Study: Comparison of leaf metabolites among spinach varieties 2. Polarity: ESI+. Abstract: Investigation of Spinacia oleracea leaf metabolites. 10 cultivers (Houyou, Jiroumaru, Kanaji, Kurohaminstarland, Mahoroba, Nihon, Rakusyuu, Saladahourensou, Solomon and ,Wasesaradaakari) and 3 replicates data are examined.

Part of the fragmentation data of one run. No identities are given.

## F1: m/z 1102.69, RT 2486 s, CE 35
485.29 269
486.37 262
647.31 274
648.35 256
665.31 928
666.34 999
892.48 171
1044.50 308
1083.67 119
1084.65 409

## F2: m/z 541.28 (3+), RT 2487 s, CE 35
491.53 149
509.86 122
525.91 79
680.23 46
736.79 999
737.50 88

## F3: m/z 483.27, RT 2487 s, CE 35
183.20 213
184.05 196
185.11 268
305.11 245
362.82 146
402.32 108
437.21 135
464.55 213
465.49 999
466.60 115

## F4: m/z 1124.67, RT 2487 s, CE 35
994.63 63
995.68 55
1065.69 999
1066.63 899
1105.69 225
1106.65 232

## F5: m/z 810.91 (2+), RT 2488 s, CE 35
666.08 208
680.05 691
722.72 203
736.36 999
737.12 693
788.07 258
1065.49 127
1164.52 232
1165.55 141
1221.56 129

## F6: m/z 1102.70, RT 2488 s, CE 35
485.35 259
486.29 173
647.33 267
648.36 248
665.32 999
666.32 734
892.35 113
1044.36 213
1083.57 132
1084.65 407

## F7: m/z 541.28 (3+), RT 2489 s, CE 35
491.60 136
498.14 41
509.95 75
526.02 48
680.26 57
736.87 999

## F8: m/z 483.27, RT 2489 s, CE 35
184.09 590
283.37 177
367.83 177
409.07 160
422.73 159
447.32 373
464.40 538
465.31 999
466.35 122
467.40 156

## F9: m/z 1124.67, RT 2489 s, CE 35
995.63 64
1065.67 482
1066.64 999
1105.81 136
1106.71 215

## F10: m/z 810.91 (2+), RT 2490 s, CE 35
666.17 208
680.09 926
722.67 242
736.40 999
737.02 870
788.13 324
1065.53 143
1164.62 271
1165.58 169
1221.58 111

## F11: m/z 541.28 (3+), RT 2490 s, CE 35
491.60 118
509.90 69
525.83 82
680.48 43
736.85 999
737.46 78

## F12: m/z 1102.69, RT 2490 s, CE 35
339.25 130
485.31 239
486.29 199
647.35 286
648.41 283
665.26 952
666.38 999
1044.54 215
1083.75 141
1084.64 460

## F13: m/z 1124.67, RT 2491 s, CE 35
994.55 76
995.64 83
1065.69 935
1066.65 999
1105.67 221
1106.68 283

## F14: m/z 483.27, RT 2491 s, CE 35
184.17 257
184.97 135
306.36 94
333.21 70
377.05 122
447.61 131
455.36 90
465.33 999
468.34 50
474.90 54

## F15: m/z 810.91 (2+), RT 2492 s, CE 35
666.23 165
679.90 301
680.53 250
722.60 111
736.58 999
737.50 128
787.90 138
788.58 119
1164.57 150
1165.46 114

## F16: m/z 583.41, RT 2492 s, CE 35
209.17 45
221.15 138
364.41 42
375.39 44
377.32 50
399.31 77
425.44 107
477.43 47
491.38 999
565.39 198

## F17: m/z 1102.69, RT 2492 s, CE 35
339.31 95
485.33 205
486.32 163
647.38 272
648.35 224
665.30 999
666.33 746
1044.41 176
1083.74 107
1084.69 396

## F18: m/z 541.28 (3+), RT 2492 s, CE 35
491.58 138
509.82 96
525.87 62
680.30 57
736.89 999

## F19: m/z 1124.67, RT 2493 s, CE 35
994.58 72
995.62 78
1065.67 989
1066.68 999
1096.75 43
1105.68 208
1106.70 270

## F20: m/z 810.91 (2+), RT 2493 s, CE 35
666.12 104
680.10 499
722.64 115
736.61 999
737.45 106
788.24 176
793.50 91
1164.50 154
1165.57 109
1221.63 76

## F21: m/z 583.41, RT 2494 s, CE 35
207.15 48
209.21 52
221.28 129
377.30 60
385.31 52
399.44 66
425.39 99
477.47 56
491.34 999
565.41 177

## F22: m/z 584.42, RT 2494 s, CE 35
209.17 76
221.16 269
377.23 114
425.29 124
426.38 91
477.31 78
491.39 875
492.35 999
565.42 336
566.44 282

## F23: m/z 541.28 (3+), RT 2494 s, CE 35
491.47 111
509.83 79
525.72 69
680.29 52
736.87 999

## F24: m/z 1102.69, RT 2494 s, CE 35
485.36 241
486.27 231
647.25 276
648.36 340
665.32 917
666.29 999
892.51 168
1044.26 284
1083.79 119
1084.62 485

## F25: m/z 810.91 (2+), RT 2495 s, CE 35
666.03 191
680.12 924
722.61 285
736.34 999
737.02 874
788.13 364
1065.51 125
1164.56 251
1165.53 177
1221.63 129

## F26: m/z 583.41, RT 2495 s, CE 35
221.20 145
377.27 48
385.30 48
399.38 68
425.47 108
477.45 56
491.35 999
547.48 49
565.42 145

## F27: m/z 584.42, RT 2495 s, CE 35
209.19 56
221.14 174
222.21 65
400.39 61
425.37 75
426.33 118
491.42 580
492.40 999
565.41 148
566.46 220

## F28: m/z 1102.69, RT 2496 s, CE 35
485.27 200
486.26 151
647.31 290
648.36 196
665.30 999
666.28 632
892.41 117
1044.46 165
1083.62 213
1084.66 293

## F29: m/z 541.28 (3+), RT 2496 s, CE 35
491.59 121
509.94 94
525.82 80
736.87 999

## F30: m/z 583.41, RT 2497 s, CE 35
221.18 141
385.39 55
399.40 63
425.40 115
477.36 49
491.42 999
565.55 147

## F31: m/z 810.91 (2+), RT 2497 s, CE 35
665.87 96
679.90 289
680.52 258
722.64 127
736.58 999
737.52 143
788.19 198
1065.49 102
1164.53 190
1165.59 98

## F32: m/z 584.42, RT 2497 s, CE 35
209.17 82
221.12 207
377.27 93
385.28 86
425.31 124
426.28 99
491.36 674
492.38 999
565.44 244
566.44 260

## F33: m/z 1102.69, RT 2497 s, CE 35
485.33 246
486.24 178
607.33 116
647.37 295
648.37 260
665.33 999
666.34 631
892.42 130
1083.63 198
1084.58 361

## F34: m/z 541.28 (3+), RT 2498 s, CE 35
491.54 96
498.29 47
510.09 84
680.30 44
736.91 999

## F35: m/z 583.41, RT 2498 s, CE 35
209.24 46
221.21 142
399.47 76
425.41 83
477.35 64
491.39 999
565.49 141

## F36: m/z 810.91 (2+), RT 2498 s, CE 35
666.05 127
680.06 487
680.95 73
722.64 112
736.60 999
737.40 111
788.10 198
793.23 118
1164.55 175
1221.56 71

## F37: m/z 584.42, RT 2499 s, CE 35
221.34 106
222.19 81
378.35 65
385.27 52
425.37 74
426.33 67
491.34 289
492.39 999
565.38 59
566.42 189

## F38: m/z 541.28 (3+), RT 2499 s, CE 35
486.11 44
491.74 301
498.07 65
510.15 179
526.28 117
680.21 58
736.74 999
737.44 896

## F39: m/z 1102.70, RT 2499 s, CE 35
485.40 266
486.43 210
647.30 272
648.38 285
665.28 907
666.29 999
892.38 152
1044.45 268
1083.74 133
1084.70 418

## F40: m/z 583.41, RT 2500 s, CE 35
221.07 153
377.29 52
385.33 73
399.40 65
425.40 115
477.36 48
491.35 999
565.52 111

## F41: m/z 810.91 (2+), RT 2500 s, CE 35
666.06 148
680.09 692
722.64 162
736.45 999
737.08 692
788.09 218
793.64 127
1164.58 235
1165.51 119
1221.58 113

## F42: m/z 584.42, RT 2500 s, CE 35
221.21 117
385.41 68
400.39 68
425.31 100
426.51 131
478.37 86
491.38 509
492.38 999
565.38 150
566.47 260

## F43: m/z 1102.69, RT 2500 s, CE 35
485.39 220
486.29 175
608.34 122
647.26 197
648.27 316
665.32 718
666.38 999
1044.45 273
1084.09 142
1084.76 378

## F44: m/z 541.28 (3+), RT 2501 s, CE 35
491.73 92
510.12 120
525.94 62
736.93 999

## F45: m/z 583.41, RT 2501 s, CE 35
221.17 139
377.31 60
385.44 48
399.41 73
425.35 104
477.35 40
491.38 999
565.44 159

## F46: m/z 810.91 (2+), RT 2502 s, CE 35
666.10 137
680.07 482
680.99 65
722.36 85
723.08 71
736.57 999
737.46 74
788.14 177
1164.54 166
1165.57 90

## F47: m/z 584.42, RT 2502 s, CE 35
221.16 179
377.26 100
385.30 70
425.38 77
426.35 95
478.44 78
491.39 545
492.38 999
565.42 167
566.57 247

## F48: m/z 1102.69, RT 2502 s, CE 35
485.44 193
486.45 135
608.59 116
647.32 169
648.38 230
665.28 773
666.38 999
893.33 113
1044.46 213
1084.74 541

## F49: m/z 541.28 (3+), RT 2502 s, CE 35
491.57 145
497.96 52
509.95 99
525.91 66
680.22 51
736.80 999
737.46 106

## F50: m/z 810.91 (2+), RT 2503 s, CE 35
666.08 271
680.13 735
723.11 148
736.38 999
737.14 752
788.07 312
1065.51 140
1164.50 316
1165.54 163
1221.56 126

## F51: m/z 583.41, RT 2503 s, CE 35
209.13 40
221.15 129
377.35 46
399.30 54
425.50 92
477.40 53
491.47 999
565.44 163

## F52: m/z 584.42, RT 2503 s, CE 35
221.16 195
377.32 83
425.39 109
426.46 74
477.33 75
478.47 88
491.43 589
492.41 999
565.45 196
566.48 271

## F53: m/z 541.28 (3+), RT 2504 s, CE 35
491.59 76
509.87 81
525.99 56
736.79 999

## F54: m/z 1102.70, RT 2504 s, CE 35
339.16 97
485.26 167
486.34 259
647.32 313
648.32 266
665.25 773
666.33 999
1044.42 223
1083.83 93
1084.73 357

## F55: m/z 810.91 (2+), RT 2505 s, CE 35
666.15 118
680.07 489
722.61 115
736.60 999
737.42 128
788.12 226
793.63 83
1065.46 89
1164.58 179
1165.60 104

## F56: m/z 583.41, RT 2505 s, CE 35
221.28 118
377.27 44
399.29 57
425.39 98
477.43 57
491.44 999
565.42 156

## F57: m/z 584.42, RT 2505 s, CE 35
221.15 165
222.27 71
378.32 91
400.42 65
425.41 70
426.49 114
491.36 486
492.48 999
565.36 216
566.47 246

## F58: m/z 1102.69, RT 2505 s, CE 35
485.31 233
486.31 232
647.31 289
648.46 260
665.28 999
666.32 909
892.45 144
1044.52 198
1083.75 200
1084.59 331

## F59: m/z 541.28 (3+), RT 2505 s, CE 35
491.54 124
509.88 71
525.95 64
680.24 51
736.89 999

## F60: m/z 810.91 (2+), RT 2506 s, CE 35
665.85 97
680.07 802
680.96 100
722.49 133
736.39 999
737.03 702
788.15 323
1065.51 142
1164.57 256
1221.54 100

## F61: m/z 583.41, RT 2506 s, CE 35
221.14 153
364.36 41
377.25 52
399.34 71
425.39 138
491.37 999
565.49 199

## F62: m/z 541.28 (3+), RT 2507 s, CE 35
491.61 115
498.12 51
509.84 99
525.90 41
680.48 41
736.83 999

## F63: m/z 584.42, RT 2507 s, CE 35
221.18 218
222.25 72
425.59 93
426.47 114
478.40 61
491.46 459
492.48 999
548.54 69
565.43 168
566.41 251

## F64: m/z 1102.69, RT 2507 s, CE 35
485.29 263
486.22 196
647.37 251
648.34 177
665.32 999
666.30 527
892.42 110
1044.38 109
1083.64 186
1084.59 321

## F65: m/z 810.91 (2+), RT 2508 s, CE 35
666.12 220
679.80 425
680.58 368
722.75 247
736.37 999
737.00 829
788.50 216
1065.41 132
1164.56 272
1165.60 187

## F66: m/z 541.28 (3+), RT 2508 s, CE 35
491.56 106
498.26 41
509.91 132
526.02 52
680.23 41
736.89 999

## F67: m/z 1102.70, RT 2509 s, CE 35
485.40 268
486.38 229
647.30 330
648.29 245
665.25 999
666.34 832
892.45 158
1044.52 159
1083.60 154
1084.57 494

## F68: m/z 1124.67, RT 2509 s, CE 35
994.60 55
995.75 73
1065.66 679
1066.63 999
1105.72 151
1106.65 242

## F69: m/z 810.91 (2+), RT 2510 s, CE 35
666.09 190
679.81 339
680.48 283
722.46 112
736.57 999
737.47 95
787.94 149
788.59 108
1164.49 192
1165.53 117

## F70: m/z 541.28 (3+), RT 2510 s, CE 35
491.57 134
509.80 81
525.83 61
680.24 53
736.75 999
737.44 69

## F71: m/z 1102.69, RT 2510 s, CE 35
485.31 256
486.30 223
647.31 299
648.36 336
665.31 999
666.27 848
892.38 153
1044.47 231
1083.51 130
1084.57 502

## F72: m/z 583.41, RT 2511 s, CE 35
209.32 56
221.09 119
375.37 55
377.20 78
385.19 62
399.47 64
425.35 111
477.35 64
491.46 999
565.42 175

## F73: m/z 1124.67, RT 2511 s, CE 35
994.61 42
995.67 72
1038.62 44
1065.65 586
1066.66 999
1105.70 141
1106.68 248

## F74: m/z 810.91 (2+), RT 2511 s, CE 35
666.10 216
679.95 519
680.65 323
722.62 185
736.37 999
737.02 789
788.13 262
1065.56 112
1164.49 273
1165.51 148

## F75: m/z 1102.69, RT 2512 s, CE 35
485.38 289
486.35 201
647.29 356
648.38 266
665.29 991
666.29 999
1043.69 145
1044.59 246
1083.65 162
1084.73 420

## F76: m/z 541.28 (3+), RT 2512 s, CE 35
491.60 124
509.92 98
525.87 56
680.14 41
736.80 999
737.46 56

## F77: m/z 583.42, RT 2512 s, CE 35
195.18 44
221.23 192
235.08 54
377.40 60
385.29 50
399.48 61
425.40 81
477.46 44
491.39 999
565.47 208

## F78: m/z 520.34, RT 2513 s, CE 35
184.07 999
502.34 546

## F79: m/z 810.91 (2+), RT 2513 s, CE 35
666.10 149
680.12 519
722.70 131
736.57 999
737.45 68
788.25 197
1065.60 78
1164.56 176
1165.54 73
1221.64 77

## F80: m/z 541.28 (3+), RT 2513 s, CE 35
491.54 128
509.84 89
525.89 46
736.85 999

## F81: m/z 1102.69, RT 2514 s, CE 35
485.32 220
486.29 145
647.36 302
648.37 183
665.33 999
666.33 542
1043.48 129
1044.50 120
1083.59 126
1084.62 292

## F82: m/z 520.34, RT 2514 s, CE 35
184.09 999
502.42 539

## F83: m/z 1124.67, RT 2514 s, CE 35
994.56 70
995.60 65
1065.62 844
1066.64 999
1105.68 199
1106.70 281

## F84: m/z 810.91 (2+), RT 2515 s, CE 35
666.03 223
680.09 957
722.62 202
736.34 951
737.08 999
788.16 280
793.77 157
1065.58 134
1164.59 288
1165.53 175

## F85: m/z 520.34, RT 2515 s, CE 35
184.12 999
502.38 501

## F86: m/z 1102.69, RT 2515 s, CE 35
485.35 206
486.32 174
647.29 263
648.36 186
665.25 999
666.42 481
892.43 119
1043.56 122
1083.71 171
1084.75 240

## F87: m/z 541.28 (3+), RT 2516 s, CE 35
491.55 140
509.94 96
525.88 46
736.85 999

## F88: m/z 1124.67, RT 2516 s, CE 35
994.57 60
995.62 70
1065.70 736
1066.64 999
1105.67 171
1106.67 239

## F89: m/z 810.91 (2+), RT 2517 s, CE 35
665.85 78
679.88 271
680.52 234
722.66 119
736.57 999
737.46 88
788.14 150
1065.47 66
1164.56 140
1165.53 81

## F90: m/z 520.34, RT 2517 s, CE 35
184.09 999
502.49 529

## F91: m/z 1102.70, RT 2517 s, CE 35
485.40 183
486.30 147
607.35 130
647.29 273
648.35 164
665.29 999
666.42 567
1044.41 131
1083.62 196
1084.57 320

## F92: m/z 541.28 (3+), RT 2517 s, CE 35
491.58 186
498.15 46
509.95 97
526.07 55
680.29 48
736.79 999
737.45 107

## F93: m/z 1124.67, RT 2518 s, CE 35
995.66 77
1065.67 484
1066.65 999
1105.74 109
1106.72 247

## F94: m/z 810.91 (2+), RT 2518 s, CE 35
666.01 166
680.05 678
722.64 217
727.98 89
736.36 999
737.04 711
788.12 278
1164.58 248
1165.53 128
1221.63 113

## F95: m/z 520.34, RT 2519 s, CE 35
184.08 999
502.36 509

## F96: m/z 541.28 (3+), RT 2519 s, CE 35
491.58 130
509.94 105
525.90 70
680.30 43
736.83 999
737.55 70

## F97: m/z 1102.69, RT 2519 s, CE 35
485.38 266
486.33 175
607.30 102
647.30 273
648.40 332
665.33 979
666.38 999
893.48 118
1044.50 204
1084.61 419

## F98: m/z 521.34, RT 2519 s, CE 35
184.09 999
185.07 250
345.12 78
503.36 648

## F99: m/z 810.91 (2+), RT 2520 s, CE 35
666.16 110
680.08 549
722.67 138
736.59 999
737.46 84
787.86 115
788.55 112
1164.59 191
1165.67 80
1221.62 76

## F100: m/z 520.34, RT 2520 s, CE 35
184.11 999
502.37 507

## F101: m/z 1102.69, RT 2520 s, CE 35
485.35 191
486.30 256
607.29 122
647.29 330
648.33 280
665.29 999
666.32 860
892.44 123
1044.50 249
1084.68 434

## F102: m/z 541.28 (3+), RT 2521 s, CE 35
491.61 110
498.12 42
509.89 85
525.89 48
736.74 999
737.46 50

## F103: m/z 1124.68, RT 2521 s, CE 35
995.67 61
1065.62 356
1066.63 999
1105.68 60
1106.66 246

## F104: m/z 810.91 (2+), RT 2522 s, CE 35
666.08 128
680.13 483
680.88 67
722.63 124
736.56 999
737.55 105
788.18 149
793.20 61
1164.66 139
1221.72 64

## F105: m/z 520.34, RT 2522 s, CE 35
184.05 999
502.41 599

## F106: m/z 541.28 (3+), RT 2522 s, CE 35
491.54 121
509.93 74
525.77 73
680.25 54
736.81 999
737.48 46

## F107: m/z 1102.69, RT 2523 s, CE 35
485.19 131
486.34 238
647.35 206
648.34 217
665.33 759
666.36 999
892.38 118
893.26 87
1044.42 187
1084.47 460

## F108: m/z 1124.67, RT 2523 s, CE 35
995.72 69
1038.70 42
1065.84 465
1066.71 999
1105.80 74
1106.72 267

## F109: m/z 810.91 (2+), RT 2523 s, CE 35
666.48 88
680.05 513
722.61 127
736.57 999
737.44 89
787.86 99
788.59 102
1065.47 88
1164.53 182
1165.51 100

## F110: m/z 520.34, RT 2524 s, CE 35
184.11 999
502.41 517

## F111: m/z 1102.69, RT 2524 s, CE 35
485.33 212
486.33 172
647.28 278
648.38 205
665.26 999
666.31 601
892.44 130
1044.54 139
1083.56 174
1084.68 294

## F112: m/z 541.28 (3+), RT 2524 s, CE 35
491.58 83
509.93 74
526.16 52
680.28 40
736.88 999

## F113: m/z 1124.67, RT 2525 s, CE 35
995.60 73
1038.64 42
1065.62 401
1066.63 999
1105.74 101
1106.68 256

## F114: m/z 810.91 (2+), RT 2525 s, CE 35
680.11 532
722.40 83
736.62 999
737.51 86
788.07 158
793.21 100
1065.59 89
1164.56 153
1165.61 101
1221.66 80

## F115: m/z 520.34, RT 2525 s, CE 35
184.07 999
502.39 548

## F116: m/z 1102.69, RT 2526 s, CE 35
485.34 256
486.35 188
607.34 137
647.30 190
648.44 336
665.29 922
666.37 999
892.46 141
1044.61 212
1084.65 400

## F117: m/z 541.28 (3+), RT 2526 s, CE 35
491.67 115
509.92 84
526.05 66
680.34 52
736.89 999

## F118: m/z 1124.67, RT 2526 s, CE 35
995.73 67
1065.82 218
1066.69 999
1106.70 258
